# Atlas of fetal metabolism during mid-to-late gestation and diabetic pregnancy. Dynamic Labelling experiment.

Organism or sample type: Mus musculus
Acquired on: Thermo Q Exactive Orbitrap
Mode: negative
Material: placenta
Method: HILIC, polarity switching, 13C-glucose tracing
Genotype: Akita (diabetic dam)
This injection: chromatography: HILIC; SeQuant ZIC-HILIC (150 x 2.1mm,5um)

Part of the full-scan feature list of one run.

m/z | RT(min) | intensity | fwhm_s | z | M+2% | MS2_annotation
731.0919 | 9.82 | 3.2e5 | 14 | 1 | - |
304.0599 | 9.82 | 2.9e5 | 14 | - | - |
306.0754 | 9.82 | 2.7e5 | 20 | 1 | - |
677.0880 | 9.82 | 2.2e5 | 20 | 1 | 11 |
753.0743 | 9.82 | 2.2e5 | 14 | 1 | - |
271.0564 | 9.88 | 7.2e5 | 17 | - | - |
289.0668 | 9.88 | 6.9e5 | 17 | - | - |
252.9138 | 9.88 | 6.8e5 | 17 | - | - |
118.9406 | 9.88 | 6.3e5 | 24 | - | - |
98.9544 | 9.88 | 5.0e5 | 17 | - | - |
640.1377 | 9.93 | 1.7e6 | 17 | 1 | 7 |
174.9360 | 9.93 | 6.2e5 | 17 | - | - |
216.9082 | 9.93 | 5.4e5 | 17 | - | - |
261.0720 | 9.93 | 3.1e5 | 14 | - | - |
554.1210 | 9.93 | 2.6e5 | 17 | - | - |
827.2651 | 9.93 | 2.1e5 | 24 | 1 | 10 |
353.0032 | 10.00 | 2.7e5 | 14 | - | - |
232.9236 | 10.28 | 3.9e5 | 38 | - | - |
604.0678 | 10.34 | 1.6e6 | 17 | 1 | 8 |
301.5304 | 10.34 | 4.0e5 | 17 | 2 | - |
442.0155 | 10.34 | 3.4e5 | 17 | 1 | - |
482.9595 | 10.39 | 1.5e6 | 17 | 1 | 3 |
402.9935 | 10.39 | 2.8e5 | 17 | 1 | - |
173.0078 | 10.56 | 6.8e5 | 20 | 1 | 8 |
129.0179 | 10.56 | 5.6e5 | 27 | 1 | 5 |
191.0184 | 10.62 | 2.4e7 | 13 | 1 | 9 |
111.0073 | 10.62 | 4.8e6 | 13 | 1 | 6 |
87.0073 | 10.62 | 4.8e5 | 17 | 1 | - |
294.9923 | 10.62 | 4.7e5 | 13 | 1 | 8 |
481.9754 | 10.62 | 2.9e5 | 17 | 1 | - |
234.9825 | 10.62 | 2.4e5 | 17 | 1 | - |
338.9875 | 10.79 | 1.2e6 | 17 | 1 | 7 |
94.9792 | 11.01 | 2.9e6 | 35 | - | - |
166.0530 | 11.19 | 1.6e6 | 93 | - | - |
194.9046 | 11.37 | 3.6e6 | 51 | - | - |
116.9271 | 11.37 | 3.0e6 | 51 | - | - |
272.8824 | 11.37 | 6.5e5 | 51 | - | - |
521.9813 | 11.37 | 6.0e5 | 17 | 1 | 4 |
195.9046 | 11.37 | 5.4e5 | 51 | 1 | 3 |
117.9272 | 11.37 | 3.0e5 | 51 | 1 | - |
131.0812 | 11.37 | 2.8e5 | 24 | 1 | - |
94.9792 | 11.48 | 3.0e6 | 48 | - | - |
172.9566 | 11.54 | 1.5e6 | 72 | - | - |
166.0530 | 11.71 | 1.7e6 | 31 | - | - |
166.0530 | 11.99 | 1.7e6 | 20 | - | - |
323.1448 | 12.21 | 4.8e5 | 23 | 1 | - |
159.1124 | 12.32 | 2.2e5 | 20 | 1 | - |
228.9307 | 12.43 | 3.5e5 | 414 | 1 | - |
166.0530 | 12.49 | 1.7e6 | 43 | - | - |
302.0507 | 12.60 | 7.3e5 | 13 | 1 | - |
320.0612 | 12.60 | 7.2e5 | 13 | 1 | - |
240.0503 | 12.60 | 2.3e5 | 13 | - | - |
342.0429 | 12.60 | 2.2e5 | 13 | - | - | C11H13NNaO10-
162.9589 | 12.77 | 2.5e5 | 159 | - | - |
172.9566 | 12.87 | 2.0e6 | 175 | - | - |
94.9792 | 12.93 | 3.2e6 | 66 | - | - |
145.0968 | 12.98 | 5.8e6 | 19 | 1 | - |
313.1847 | 12.98 | 1.5e6 | 19 | 1 | 1 |
319.0622 | 12.98 | 2.8e5 | 19 | - | - |
185.0894 | 12.98 | 2.6e5 | 29 | 1 | - |
166.0530 | 13.03 | 1.6e6 | 13 | - | - |
162.9589 | 13.31 | 2.1e5 | 30 | - | - |
94.9792 | 13.47 | 3.3e6 | 80 | - | - |
232.9236 | 13.47 | 4.4e5 | 377 | - | - |
154.9459 | 13.53 | 1.5e6 | 400 | - | - |
173.1030 | 13.58 | 4.5e6 | 23 | 1 | - |
131.0811 | 13.58 | 1.8e6 | 23 | 1 | - |
195.0850 | 13.58 | 5.2e5 | 23 | 1 | - |
178.0583 | 13.58 | 3.6e5 | 23 | 1 | - |
166.0530 | 13.64 | 1.7e6 | 36 | - | - |
166.0530 | 13.80 | 1.7e6 | 30 | - | - |
162.9589 | 14.19 | 2.2e5 | 106 | - | - |
187.1187 | 14.52 | 4.7e5 | 23 | 1 | - |
172.9566 | 14.85 | 1.6e6 | 205 | - | - |
166.0530 | 15.02 | 1.6e6 | 20 | - | - |
166.0530 | 16.08 | 1.6e6 | 60 | - | - |
166.0530 | 16.46 | 1.6e6 | 63 | - | - |
94.9792 | 17.34 | 3.2e6 | 142 | - | - |
94.9792 | 17.84 | 3.1e6 | 39 | - | - |
94.9916 | 18.27 | 1.6e6 | 175 | - | - |
94.9792 | 18.43 | 3.1e6 | 16 | - | - |
170.9955 | 18.43 | 2.4e5 | 710 | - | - |
94.9792 | 18.71 | 3.1e6 | 33 | - | - |
94.9915 | 18.76 | 1.7e6 | 29 | - | - |
94.9916 | 19.09 | 1.7e6 | 20 | - | - |
166.0530 | 19.25 | 1.7e6 | 131 | - | - |
94.9792 | 19.31 | 3.2e6 | 92 | - | - |
94.9792 | 19.53 | 2.9e6 | 23 | - | - |
166.0530 | 19.69 | 1.7e6 | 33 | - | - |
118.0075 | 19.75 | 2.1e5 | 446 | - | - |
94.9915 | 20.23 | 1.9e6 | 75 | - | - |
94.9792 | 20.56 | 3.1e6 | 52 | - | - |
154.9583 | 20.99 | 8.3e5 | 396 | - | - |
250.9467 | 20.99 | 4.3e5 | 390 | - | - |
314.8848 | 20.99 | 2.6e5 | 463 | - | - |
407.9002 | 20.99 | 2.3e5 | 124 | - | - |
254.9181 | 20.99 | 2.3e5 | 456 | - | - |
166.0530 | 21.04 | 1.9e6 | 75 | - | - |
328.9238 | 21.15 | 5.6e5 | 386 | - | - |
406.9007 | 21.21 | 1.1e6 | 238 | - | - |
484.8777 | 21.21 | 2.0e5 | 101 | 1 | - |
172.9689 | 21.37 | 4.4e5 | 399 | - | - |
94.9916 | 21.42 | 2.0e6 | 75 | - | - |
94.9792 | 22.35 | 3.1e6 | 98 | - | - |
120.9708 | 22.51 | 3.8e5 | 403 | - | - |
122.9661 | 22.62 | 9.9e5 | 13 | - | - |
83.0236 | 22.73 | 1.0e6 | 179 | - | - |
109.0393 | 22.84 | 1.8e6 | 180 | 1 | - |
122.0345 | 22.84 | 6.2e5 | 144 | 1 | 7 |
612.7938 | 22.84 | 5.9e5 | 23 | 1 | - |
148.0501 | 22.84 | 5.6e5 | 160 | 1 | - |
367.8804 | 22.84 | 4.8e5 | 23 | - | - |
98.0233 | 22.84 | 4.7e5 | 150 | - | - |
347.8843 | 22.84 | 4.4e5 | 23 | 1 | - |
824.7222 | 22.84 | 4.1e5 | 20 | 1 | - |
125.0341 | 22.84 | 3.8e5 | 150 | - | - |
137.0341 | 22.84 | 3.4e5 | 147 | 1 | - |
105.0444 | 22.84 | 3.1e5 | 248 | - | - |
108.0188 | 22.84 | 3.1e5 | 157 | - | - |
718.7580 | 22.84 | 2.9e5 | 20 | - | - |
930.6863 | 22.84 | 2.9e5 | 20 | - | - |
99.0185 | 22.84 | 2.7e5 | 102 | - | - |
95.0236 | 22.84 | 2.6e5 | 147 | - | - |
164.0451 | 22.84 | 2.6e5 | 124 | - | - |
150.0294 | 22.84 | 2.5e5 | 102 | - | - |
92.0240 | 22.84 | 2.4e5 | 147 | - | - |
632.7902 | 22.84 | 2.4e5 | 20 | - | - |
96.0076 | 22.84 | 2.3e5 | 124 | - | - |
152.0450 | 22.84 | 2.3e5 | 105 | - | - |
123.0185 | 22.84 | 2.2e5 | 124 | - | - |
559.8118 | 22.84 | 2.1e5 | 20 | - | - |
162.9586 | 22.90 | 1.4e7 | 20 | 1 | 1 |
228.9308 | 22.90 | 1.3e7 | 27 | 1 | 1 |
122.9661 | 22.90 | 8.7e6 | 24 | 1 | 1 |
188.9379 | 22.90 | 5.7e6 | 30 | 1 | 1 |
334.8949 | 22.90 | 4.2e6 | 30 | 1 | 2 |
140.9766 | 22.90 | 3.4e6 | 41 | 1 | 1 |
400.8662 | 22.90 | 3.3e6 | 37 | 1 | 2 |
100.9841 | 22.90 | 2.8e6 | 20 | 1 | - |
268.9234 | 22.90 | 2.2e6 | 20 | 1 | 2 |
106.0396 | 22.90 | 2.2e6 | 314 | 1 | - |
206.9486 | 22.90 | 1.9e6 | 48 | 1 | - |
83.0236 | 22.90 | 1.4e6 | 10 | 1 | - |
312.9131 | 22.90 | 1.2e6 | 34 | 1 | - |
440.8586 | 22.90 | 1.1e6 | 44 | 1 | 3 |
171.9590 | 22.90 | 1.0e6 | 72 | 1 | 10 |
166.9559 | 22.90 | 8.3e5 | 24 | - | - |
184.9665 | 22.90 | 8.3e5 | 34 | - | - |
96.9868 | 22.90 | 7.2e5 | 20 | - | - |
134.0345 | 22.90 | 5.6e5 | 154 | 1 | 5 |
132.0552 | 22.90 | 5.0e5 | 324 | 1 | - |
136.0501 | 22.90 | 5.0e5 | 157 | - | - |
506.8298 | 22.90 | 4.8e5 | 24 | 1 | - |
107.0236 | 22.90 | 4.2e5 | 144 | - | - |
91.0287 | 22.90 | 4.1e5 | 219 | - | - |
107.0349 | 22.90 | 4.1e5 | 327 | - | - |
86.0233 | 22.90 | 3.7e5 | 108 | - | - |
111.0185 | 22.90 | 3.5e5 | 124 | - | - |
121.0392 | 22.90 | 3.3e5 | 157 | - | - |
119.0236 | 22.90 | 3.0e5 | 144 | - | - |
546.8224 | 22.90 | 2.9e5 | 24 | - | - |
110.0345 | 22.90 | 2.9e5 | 150 | - | - |
113.0342 | 22.90 | 2.7e5 | 144 | - | - |
145.0505 | 22.90 | 2.6e5 | 310 | - | - |
202.9512 | 22.90 | 2.5e5 | 20 | - | - |
82.0284 | 22.90 | 2.5e5 | 186 | - | - |
175.0611 | 22.90 | 2.3e5 | 154 | - | - |
130.0396 | 22.90 | 2.3e5 | 301 | - | - |
120.0552 | 22.90 | 2.3e5 | 321 | - | - |
118.0396 | 22.90 | 2.3e5 | 252 | - | - |
124.0501 | 22.90 | 2.2e5 | 150 | - | - |
150.0658 | 22.90 | 2.2e5 | 252 | - | - |
149.0453 | 22.90 | 2.1e5 | 72 | - | - |
294.9024 | 22.96 | 3.8e6 | 23 | 1 | 2 |
277.9237 | 22.96 | 1.2e6 | 72 | 1 | - |
237.9310 | 22.96 | 5.9e5 | 249 | - | - |
145.9820 | 22.96 | 3.3e5 | 65 | - | - |
194.9044 | 22.96 | 3.3e5 | 14 | - | - |
297.1518 | 22.96 | 2.6e5 | 10 | - | - |
94.9791 | 23.01 | 2.0e7 | 13 | - | - |
283.2632 | 23.01 | 5.7e6 | 13 | 1 | 2 |
255.2319 | 23.01 | 5.4e6 | 13 | 1 | - |
76.9686 | 23.01 | 4.6e6 | 13 | - | - |
166.0529 | 23.01 | 4.5e6 | 17 | - | - |
325.1830 | 23.01 | 2.5e6 | 13 | 1 | - |
311.1675 | 23.01 | 1.7e6 | 13 | 1 | - |
172.9565 | 23.01 | 1.2e6 | 13 | - | - |
95.9787 | 23.01 | 1.0e6 | 13 | 1 | - |
235.1202 | 23.01 | 1.0e6 | 13 | 1 | - |
134.9716 | 23.01 | 9.3e5 | 13 | - | - |
154.9458 | 23.01 | 8.7e5 | 13 | - | - |
339.1984 | 23.01 | 8.4e5 | 10 | 1 | - |
96.9760 | 23.01 | 7.4e5 | 13 | - | - |
154.9583 | 23.01 | 6.2e5 | 17 | - | - |
254.9180 | 23.01 | 4.1e5 | 20 | - | - |
250.9466 | 23.01 | 3.2e5 | 17 | - | - |
206.0455 | 23.01 | 3.1e5 | 31 | - | - |
194.9509 | 23.01 | 3.0e5 | 17 | - | - |
156.9535 | 23.01 | 3.0e5 | 13 | - | - |
172.9689 | 23.01 | 2.9e5 | 17 | - | - |
312.0100 | 23.01 | 2.8e5 | 20 | - | - |
281.2475 | 23.01 | 2.7e5 | 10 | - | - |
148.9510 | 23.01 | 2.1e5 | 13 | - | - |
135.9436 | 23.07 | 2.2e6 | 13 | 1 | 39 |
136.9414 | 23.07 | 3.2e5 | 13 | - | - |
336.3260 | 23.12 | 3.7e5 | 10 | 1 | - |
205.1585 | 23.12 | 2.3e5 | 10 | - | - |
166.0529 | 23.52 | 2.3e6 | 14 | - | - |
135.9436 | 23.81 | 8.3e5 | 96 | - | - |
166.0530 | 25.18 | 2.0e6 | 58 | - | - |
94.9792 | 25.18 | 1.7e6 | 45 | - | - |
94.9792 | 25.76 | 1.5e6 | 78 | - | - |
166.0530 | 27.33 | 2.4e6 | 132 | - | - |
